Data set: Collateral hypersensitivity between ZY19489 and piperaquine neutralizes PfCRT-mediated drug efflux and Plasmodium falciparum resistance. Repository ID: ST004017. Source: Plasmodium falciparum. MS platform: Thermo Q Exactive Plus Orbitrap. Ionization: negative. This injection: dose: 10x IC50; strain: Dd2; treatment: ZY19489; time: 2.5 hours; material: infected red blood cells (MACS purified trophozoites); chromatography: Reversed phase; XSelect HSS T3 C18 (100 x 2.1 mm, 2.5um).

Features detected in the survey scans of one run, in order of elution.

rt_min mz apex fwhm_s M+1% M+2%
13.48 218.065 1.7e5 10 - -
13.48 306.067 1.5e5 6 25 -
13.49 228.197 3.3e5 28 - -
13.49 217.069 7.7e4 10 - -
13.50 634.131 1.2e5 8 - -
13.51 117.056 3.2e5 23 6 -
13.53 554.124 5.7e5 6 17 8
13.55 191.093 5.8e5 4 - -
13.55 131.035 3.8e5 7 6 -
13.55 338.067 3.2e5 6 10 5
13.55 174.041 8.2e4 6 - -
13.56 145.087 6.3e5 28 8 -
13.56 261.073 5.3e5 3 14 -
13.56 154.088 3.1e5 25 - -
13.56 171.066 2.3e5 10 - -
13.59 378.098 7.8e4 6 - -
13.59 179.015 7.2e4 4 - -
13.60 275.089 1.8e5 6 9 -
13.60 354.062 1.7e5 6 11 -
13.60 218.104 9.3e4 4 - -
13.61 259.130 2.5e5 6 11 -
13.62 231.062 1.7e5 6 12 -
13.63 188.057 3.2e5 5 8 -
13.63 245.078 6.9e4 6 - -
13.64 194.031 1.5e5 13 - -
13.64 195.027 1.5e5 13 - -
13.64 238.038 1.0e5 13 - -
13.64 179.015 8.4e4 5 - -
13.67 112.986 3.0e5 10 - -
13.67 202.988 1.1e5 30 - -
13.68 188.093 1.0e5 11 - -
13.70 242.213 8.8e4 21 16 -
13.70 245.035 6.7e4 28 - -
13.72 153.056 7.6e4 23 - -
13.73 161.046 4.0e5 14 7 -
13.73 364.083 8.0e4 6 - -
13.75 261.020 2.6e5 5 - -
13.75 166.996 2.2e5 6 - -
13.75 376.137 1.2e5 6 16 -
13.75 258.029 7.7e4 6 - -
13.75 293.047 6.5e4 6 - -
13.76 260.024 1.9e5 5 - -
13.76 313.018 1.1e5 4 - -
13.76 259.025 1.1e5 6 - -
13.76 211.023 7.7e4 4 - -
13.78 218.067 6.5e4 6 - -
13.79 197.082 7.8e4 9 - -
13.79 190.055 6.8e4 5 - -
13.81 443.125 9.4e4 6 19 -
13.81 218.104 8.2e4 17 - -
13.81 217.089 7.6e4 12 - -
13.82 254.104 7.3e4 6 - -
13.82 219.085 7.2e4 11 - -
13.83 305.103 7.6e4 8 - -
13.84 130.051 2.9e5 10 6 -
13.87 179.015 7.7e4 7 - -
13.89 232.156 4.2e5 26 12 -
13.89 218.031 1.7e5 14 - -
13.89 158.082 1.5e5 16 - -
13.89 151.023 1.0e5 33 - -
13.89 219.124 8.1e4 43 - -
13.89 222.114 6.8e4 9 - -
13.90 197.023 2.0e5 15 - -
13.90 220.027 2.0e5 14 - -
13.90 196.026 1.8e5 16 - -
13.90 221.023 1.7e5 14 - -
13.90 194.030 1.6e5 14 - -
13.90 195.027 1.6e5 14 - -
13.90 262.038 1.5e5 13 - -
13.90 219.031 9.8e4 14 - -
13.90 239.034 9.3e4 13 - -
13.90 263.035 9.3e4 13 - -
13.90 261.042 9.1e4 14 - -
13.91 238.038 1.3e5 13 - -
13.92 604.071 5.3e5 6 18 -
13.94 587.031 2.2e5 6 16 -
13.94 305.069 1.8e5 4 - -
13.95 402.011 3.4e5 6 9 -
13.95 151.020 1.9e5 16 - -
13.95 150.024 1.4e5 16 - -
13.95 219.028 1.3e5 14 - -
13.95 217.035 9.4e4 13 - -
13.95 179.015 8.8e4 8 - -
13.95 133.009 8.3e4 16 - -
13.95 178.018 7.2e4 7 - -
13.95 195.030 7.1e4 14 - -
13.95 155.011 6.7e4 35 - -
13.96 131.014 7.9e4 16 - -
13.96 160.936 7.7e4 16 - -
13.96 741.013 7.6e4 9 - -
13.97 628.057 1.4e5 6 19 -
14.00 382.101 2.8e5 5 14 -
14.00 265.083 1.4e5 5 - -
14.00 242.176 9.7e4 18 - -
14.01 153.016 4.0e5 17 - -
14.01 152.019 3.0e5 16 - -
14.01 297.135 2.7e5 5 17 -
14.01 273.002 8.1e4 4 - -
14.02 196.939 6.3e5 6 - -
14.02 147.030 5.8e5 5 5 -
